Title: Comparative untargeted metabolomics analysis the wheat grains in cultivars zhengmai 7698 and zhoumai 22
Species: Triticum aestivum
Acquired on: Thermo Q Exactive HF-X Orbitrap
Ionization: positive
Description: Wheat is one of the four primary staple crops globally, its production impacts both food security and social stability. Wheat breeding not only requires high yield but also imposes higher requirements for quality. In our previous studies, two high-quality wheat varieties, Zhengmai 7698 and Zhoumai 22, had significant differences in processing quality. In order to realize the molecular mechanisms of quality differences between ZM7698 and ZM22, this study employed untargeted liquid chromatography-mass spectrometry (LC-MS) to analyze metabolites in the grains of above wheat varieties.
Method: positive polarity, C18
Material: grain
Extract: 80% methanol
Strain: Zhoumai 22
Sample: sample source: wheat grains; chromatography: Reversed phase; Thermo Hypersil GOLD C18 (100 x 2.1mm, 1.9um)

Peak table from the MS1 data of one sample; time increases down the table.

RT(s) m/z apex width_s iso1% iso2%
321 437.1058 1.6e7 5 23 -
321 147.0441 1.5e7 7 - -
321 617.1480 1.1e7 6 34 -
321 647.1587 1.0e7 6 33 -
321 256.0794 8.1e6 4 - -
321 388.1576 5.7e6 5 - -
321 553.1901 5.6e6 5 - -
321 277.1184 5.1e6 5 - -
321 234.0976 4.1e6 4 - -
321 393.2099 8.4e6 5 - -
321 463.2416 4.7e6 12 - -
321 467.1165 4.6e6 5 - -
321 511.1793 4.3e6 8 - -
322 407.2543 1.8e7 13 27 -
322 406.1111 1.5e7 5 24 -
322 613.1743 1.4e7 5 30 -
322 309.0970 1.4e7 6 16 -
322 793.1943 1.3e7 5 47 -
322 324.1055 9.4e6 5 - -
322 377.1210 7.7e6 5 - -
322 376.2233 7.2e6 5 - -
322 441.1391 7.1e6 4 - -
322 389.2436 6.7e6 24 22 -
322 222.0764 6.1e6 5 - -
322 479.1188 5.8e6 5 - -
322 449.1077 5.7e6 5 - -
322 629.1691 5.7e6 5 - -
322 415.2341 5.6e6 4 - -
322 637.2258 5.3e6 3 - -
322 485.2391 5.1e6 4 - -
322 881.2688 5.0e6 5 44 -
322 391.1002 4.8e6 5 - -
322 279.0863 4.7e6 9 - -
322 577.1543 4.5e6 5 - -
322 114.0916 3.9e6 9 - -
322 371.2329 3.8e6 19 - -
322 605.1847 2.3e7 5 29 -
322 249.0736 1.7e7 5 15 -
322 219.0630 1.3e7 5 - -
322 227.0917 1.3e7 5 - -
322 261.1447 1.2e7 6 - -
322 197.0813 1.2e7 5 - -
322 325.1624 1.1e7 6 16 -
322 450.1610 8.3e6 5 - -
322 154.0625 6.2e6 5 - -
322 260.0532 6.1e6 5 - -
322 490.2316 6.0e6 5 35 -
322 438.2391 5.9e6 5 - -
322 520.2423 5.8e6 5 - -
322 563.1741 5.7e6 5 - -
322 277.1050 5.7e6 6 - -
322 366.1162 4.9e6 5 - -
322 397.1131 4.7e6 4 - -
322 471.0902 3.8e6 4 - -
323 447.2465 1.5e7 19 26 -
323 741.2024 1.4e7 5 37 -
323 251.1256 1.3e7 7 18 -
323 295.1291 9.6e6 5 - -
323 153.0548 9.1e6 5 - -
323 763.1840 6.9e6 5 38 -
323 238.0713 3.9e6 4 - -
323 233.0812 2.5e7 6 15 -
323 334.1400 2.2e7 5 15 -
323 195.0880 2.0e7 5 - -
323 251.0916 1.0e7 6 - -
323 437.2364 6.9e6 5 - -
323 313.1621 6.0e6 17 - -
323 219.1128 4.3e6 8 - -
323 469.2894 4.2e6 25 - -
324 449.1633 9.1e6 6 - -
324 413.1786 8.9e6 9 - -
324 483.1477 5.7e6 13 - -
324 601.1748 4.7e6 4 - -
324 217.0975 4.5e6 4 - -
324 355.2381 4.0e6 17 - -
325 373.1108 2.3e7 5 15 -
325 189.1276 2.1e7 6 15 -
325 281.1022 1.5e7 5 15 -
325 431.3121 1.3e7 21 - -
325 181.0498 1.2e7 30 - -
325 149.0234 8.0e6 6 - -
325 423.2490 7.7e6 19 - -
325 189.0912 7.4e6 10 - -
325 508.1795 7.4e6 5 - -
325 389.1211 7.2e6 6 - -
325 497.1638 6.7e6 6 - -
325 163.0391 5.8e6 7 - -
325 571.2369 5.7e6 6 - -
325 245.1862 5.1e6 7 - -
325 342.1762 4.7e6 4 - -
325 127.0755 4.0e6 6 - -
325 202.0865 4.0e6 3 - -
325 359.1700 1.7e7 4 21 -
325 535.1448 1.1e7 5 32 -
325 301.1270 5.2e6 4 - -
325 481.2634 4.9e6 4 - -
325 563.1376 4.3e6 4 - -
325 407.1681 4.0e6 8 - -
326 575.2102 9.7e6 5 34 -
326 413.1210 8.4e6 5 - -
326 399.1420 7.6e6 5 - -
326 573.1952 6.0e6 6 34 -
326 831.3054 5.1e6 5 42 -
326 557.1272 4.2e6 4 - -
326 639.2055 4.0e6 5 - -
326 219.1019 1.8e7 6 16 -
326 609.1812 7.5e6 4 28 -
326 435.1839 5.7e6 5 - -
326 633.1794 4.7e6 6 - -
326 221.1152 4.7e6 4 - -
326 631.1641 4.3e6 4 - -
326 405.2386 4.2e6 20 - -
326 675.1901 4.1e6 5 - -
326 247.0945 4.1e6 8 - -
327 207.1382 2.0e7 8 18 -
327 715.1853 9.0e6 5 37 -
327 433.3277 8.9e6 27 26 -
327 513.1394 8.3e6 6 - -
327 284.1471 8.1e6 4 - -
327 469.1691 7.3e6 4 - -
327 223.1419 7.2e6 4 - -
327 312.1655 5.6e6 5 - -
327 379.0904 4.6e6 4 - -
327 281.1362 4.5e6 18 - -
327 211.0951 4.3e6 8 - -
327 525.1586 4.3e6 9 - -
327 387.1629 4.2e6 16 - -
327 525.2887 3.8e6 4 - -
328 603.2053 1.9e7 5 38 -
328 325.1395 1.3e7 6 19 -
328 347.1214 1.2e7 3 - -
328 619.2005 1.1e7 6 31 -
328 199.0578 1.1e7 4 - -
328 263.1391 8.6e6 14 - -
328 297.1675 7.1e6 15 - -
328 592.2250 6.5e6 4 37 -
328 341.1387 5.7e6 8 - -
328 354.1448 5.4e6 4 - -
328 149.0962 5.4e6 23 - -
328 385.1605 4.3e6 4 - -
328 206.0815 1.6e7 5 - -
328 485.1059 1.1e7 5 27 -
328 351.1061 9.9e6 7 - -
328 433.1133 9.0e6 5 - -
328 419.1707 6.3e6 17 - -
328 227.1868 5.6e6 5 - -
328 783.2476 4.0e6 8 - -
329 330.1100 8.9e6 6 - -
329 515.1903 5.7e6 4 - -
329 205.0864 4.6e6 6 - -
329 119.0857 4.4e6 49 - -
329 371.1491 4.3e6 17 - -
329 361.1474 1.1e7 4 - -
329 265.1413 9.5e6 27 - -
329 521.2209 8.1e6 5 - -
329 569.3201 6.4e6 5 56 -
329 305.1362 5.8e6 13 - -
329 561.1582 5.3e6 5 - -
329 239.1261 5.3e6 29 - -
329 665.3860 4.7e6 8 - -
329 579.3856 4.2e6 8 - -
329 529.1695 3.8e6 6 - -
329 288.0845 3.8e6 4 - -
330 159.1017 1.5e7 5 - -
330 545.2001 1.0e7 5 30 -
330 421.1837 9.7e6 5 22 -
330 183.0992 9.4e6 8 - -
330 527.1531 9.1e6 4 - -
330 571.3231 7.9e6 6 28 -
330 335.1339 6.6e6 5 - -
330 295.1518 5.8e6 43 - -
330 175.1484 4.9e6 11 - -
330 437.0962 4.7e6 5 - -
330 357.1334 4.3e6 20 - -
330 445.1705 2.3e7 4 24 -
330 193.0864 1.7e7 15 13 -
330 179.1068 9.5e6 13 - -
330 555.3278 7.9e6 5 29 -
330 639.1917 7.7e6 4 32 -
330 411.1282 5.7e6 4 - -
330 404.1554 5.2e6 4 - -
330 381.1889 4.5e6 36 - -
331 183.0656 1.9e7 5 - -
331 453.2463 8.1e6 5 - -
331 401.1222 7.1e6 11 - -
331 235.0944 6.3e6 6 - -
331 799.2794 5.7e6 6 40 -
331 657.3235 5.6e6 6 39 -
331 767.2526 4.3e6 5 - -
331 915.2895 4.2e6 5 46 -
332 829.2897 1.6e7 5 45 -
332 172.0970 7.6e6 5 - -
332 497.1427 6.0e6 4 - -
332 748.2638 4.9e6 4 - -
332 271.1154 4.1e6 9 - -
332 240.0845 2.0e7 5 11 -
332 125.0599 8.5e6 5 - -
332 218.1026 6.7e6 4 - -
332 171.0990 4.0e6 7 - -
333 425.1786 2.5e7 8 19 -
